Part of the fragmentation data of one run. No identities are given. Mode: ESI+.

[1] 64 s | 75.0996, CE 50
75.100 = 100%

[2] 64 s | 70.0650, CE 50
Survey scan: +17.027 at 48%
53.241 = 13%
70.065 = 100%

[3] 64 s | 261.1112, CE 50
202.097 = 80%
219.136 = 84%
249.728 = 100%
250.816 = 85%

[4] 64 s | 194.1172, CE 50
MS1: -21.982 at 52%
58.065 = 31%
107.049 = 21%
135.044 = 100%
194.117 = 43%

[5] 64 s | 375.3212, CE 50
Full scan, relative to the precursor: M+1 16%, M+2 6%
50.250 = 91%
55.562 = 96%
64.883 = 100%
76.297 = 100%
128.904 = 93%
139.101 = 88%
146.421 = 90%
220.437 = 95%

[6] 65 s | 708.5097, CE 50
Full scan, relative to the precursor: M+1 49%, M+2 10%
99.057 = 37%
146.181 = 26%
327.078 = 82%
383.140 = 60%
439.206 = 71%
495.266 = 100%
551.328 = 78%
607.391 = 47%

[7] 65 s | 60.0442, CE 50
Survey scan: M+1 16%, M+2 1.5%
42.034 = 2%
43.018 = 38%
60.044 = 100%

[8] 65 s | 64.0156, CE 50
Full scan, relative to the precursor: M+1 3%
43.583 = 96%
43.900 = 89%
44.801 = 95%
47.588 = 87%
48.655 = 100%
51.572 = 83%

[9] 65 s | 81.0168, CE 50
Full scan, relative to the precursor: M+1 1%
59.020 = 3%
63.006 = 11%
65.993 = 22%
81.017 = 100%

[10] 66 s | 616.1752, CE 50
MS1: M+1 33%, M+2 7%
77.987 = 15%
110.880 = 15%
191.016 = 15%
282.888 = 20%
349.696 = 16%
497.144 = 43%
498.151 = 80%
557.165 = 75%
616.176 = 100%

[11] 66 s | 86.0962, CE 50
70.175 = 29%
86.096 = 100%

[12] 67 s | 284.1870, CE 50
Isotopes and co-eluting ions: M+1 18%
56.230 = 86%
68.098 = 100%
76.614 = 99%
112.113 = 90%
136.316 = 97%
174.628 = 88%

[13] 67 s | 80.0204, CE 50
62.014 = 70%
63.998 = 94%
64.997 = 46%
65.001 = 83%
80.020 = 100%

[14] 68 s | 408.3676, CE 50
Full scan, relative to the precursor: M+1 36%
57.137 = 70%
58.465 = 82%
165.251 = 69%
384.638 = 100%

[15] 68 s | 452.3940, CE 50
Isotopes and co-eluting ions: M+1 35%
57.032 = 86%
65.964 = 89%
89.060 = 100%
319.148 = 98%
326.916 = 80%
391.016 = 90%

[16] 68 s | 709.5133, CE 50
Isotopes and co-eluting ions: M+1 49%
101.094 = 55%
161.122 = 62%
327.080 = 65%
384.146 = 66%
393.747 = 61%
396.178 = 60%
440.205 = 89%
496.273 = 100%
552.335 = 100%

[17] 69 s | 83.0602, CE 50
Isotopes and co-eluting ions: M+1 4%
42.034 = 100%
83.060 = 25%

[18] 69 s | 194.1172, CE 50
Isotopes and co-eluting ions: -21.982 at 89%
45.714 = 17%
54.303 = 21%
58.065 = 31%
65.860 = 19%
66.387 = 17%
97.798 = 16%
116.647 = 17%
122.452 = 17%
123.226 = 19%
135.044 = 100%
135.577 = 17%
168.756 = 18%
177.528 = 18%
194.118 = 69%

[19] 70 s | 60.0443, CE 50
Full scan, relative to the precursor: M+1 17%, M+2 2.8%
42.034 = 2%
43.018 = 38%
60.044 = 100%

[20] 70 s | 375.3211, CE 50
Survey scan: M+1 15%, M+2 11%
52.964 = 94%
95.111 = 95%
214.966 = 100%
300.672 = 94%

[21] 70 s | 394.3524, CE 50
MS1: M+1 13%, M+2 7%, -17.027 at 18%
53.961 = 93%
137.920 = 91%
153.247 = 92%
279.579 = 92%
394.348 = 100%

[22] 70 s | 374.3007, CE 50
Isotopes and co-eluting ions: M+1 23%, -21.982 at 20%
52.451 = 100%
58.205 = 93%
66.157 = 81%
74.020 = 86%
79.017 = 81%
111.054 = 82%

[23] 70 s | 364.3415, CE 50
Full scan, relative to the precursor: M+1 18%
68.346 = 100%
83.413 = 73%
97.377 = 72%
99.436 = 77%
102.146 = 80%
126.339 = 78%
126.505 = 81%
171.932 = 78%
278.220 = 78%

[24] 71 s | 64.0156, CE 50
41.387 = 100%

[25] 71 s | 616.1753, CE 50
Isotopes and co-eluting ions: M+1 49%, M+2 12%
85.007 = 24%
314.926 = 22%
497.144 = 28%
498.145 = 81%
557.162 = 57%
616.177 = 100%

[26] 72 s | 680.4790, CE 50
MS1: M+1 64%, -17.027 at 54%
116.067 = 98%
116.377 = 92%
161.600 = 87%
165.670 = 91%
604.872 = 100%

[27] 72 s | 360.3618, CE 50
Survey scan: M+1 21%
54.073 = 36%
58.065 = 72%
85.016 = 37%
91.054 = 100%
360.365 = 76%

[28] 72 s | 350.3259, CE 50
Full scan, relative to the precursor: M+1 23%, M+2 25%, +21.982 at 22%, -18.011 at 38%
86.063 = 90%
101.818 = 90%
105.085 = 100%
205.615 = 79%
219.953 = 87%

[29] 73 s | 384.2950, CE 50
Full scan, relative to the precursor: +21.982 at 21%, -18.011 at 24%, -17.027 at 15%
59.049 = 100%
175.999 = 75%
180.205 = 82%
221.858 = 82%
245.123 = 88%

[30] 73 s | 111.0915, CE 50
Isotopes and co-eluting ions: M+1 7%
70.065 = 22%
111.092 = 100%

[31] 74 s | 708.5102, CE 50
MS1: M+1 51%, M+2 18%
267.247 = 10%
327.079 = 94%
383.141 = 70%
439.204 = 70%
463.887 = 13%
495.267 = 76%
551.329 = 100%
607.392 = 29%

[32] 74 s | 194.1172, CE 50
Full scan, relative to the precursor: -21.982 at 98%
58.065 = 35%
69.994 = 24%
135.044 = 100%
194.119 = 76%

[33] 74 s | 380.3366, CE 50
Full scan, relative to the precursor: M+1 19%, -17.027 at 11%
54.213 = 70%
69.851 = 76%
89.060 = 100%
108.791 = 70%
134.219 = 79%
177.816 = 88%
228.425 = 97%

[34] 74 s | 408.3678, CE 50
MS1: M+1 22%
78.947 = 89%
152.039 = 100%
152.055 = 97%
216.219 = 92%

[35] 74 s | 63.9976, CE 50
40.208 = 84%
41.542 = 83%
42.322 = 80%
42.505 = 83%
42.826 = 97%
43.894 = 100%
44.497 = 82%
44.534 = 90%
45.871 = 82%
48.939 = 75%
50.846 = 85%
51.427 = 82%
53.657 = 99%
57.397 = 89%
59.048 = 94%
59.180 = 85%
59.564 = 87%
60.040 = 84%
60.067 = 75%
60.737 = 91%

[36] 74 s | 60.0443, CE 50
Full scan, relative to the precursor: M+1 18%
43.018 = 36%
60.044 = 100%

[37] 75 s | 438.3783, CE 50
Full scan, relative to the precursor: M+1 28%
89.059 = 100%
103.118 = 59%
133.086 = 51%
412.730 = 56%

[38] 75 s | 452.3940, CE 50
89.060 = 100%
128.018 = 62%
239.810 = 76%
389.221 = 76%

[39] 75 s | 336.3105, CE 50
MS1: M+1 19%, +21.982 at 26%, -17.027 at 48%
68.503 = 90%
70.733 = 100%
163.015 = 98%
181.579 = 97%

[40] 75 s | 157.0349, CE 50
48.731 = 100%
54.813 = 73%
90.775 = 84%
102.853 = 81%

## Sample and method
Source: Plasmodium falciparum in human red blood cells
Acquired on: Thermo Orbitrap Exploris 240
Health: infected
Strain: PfD7-GFP
Time: 12 h
Treatment: vehicle (DMSO)
Material: red blood cells
Run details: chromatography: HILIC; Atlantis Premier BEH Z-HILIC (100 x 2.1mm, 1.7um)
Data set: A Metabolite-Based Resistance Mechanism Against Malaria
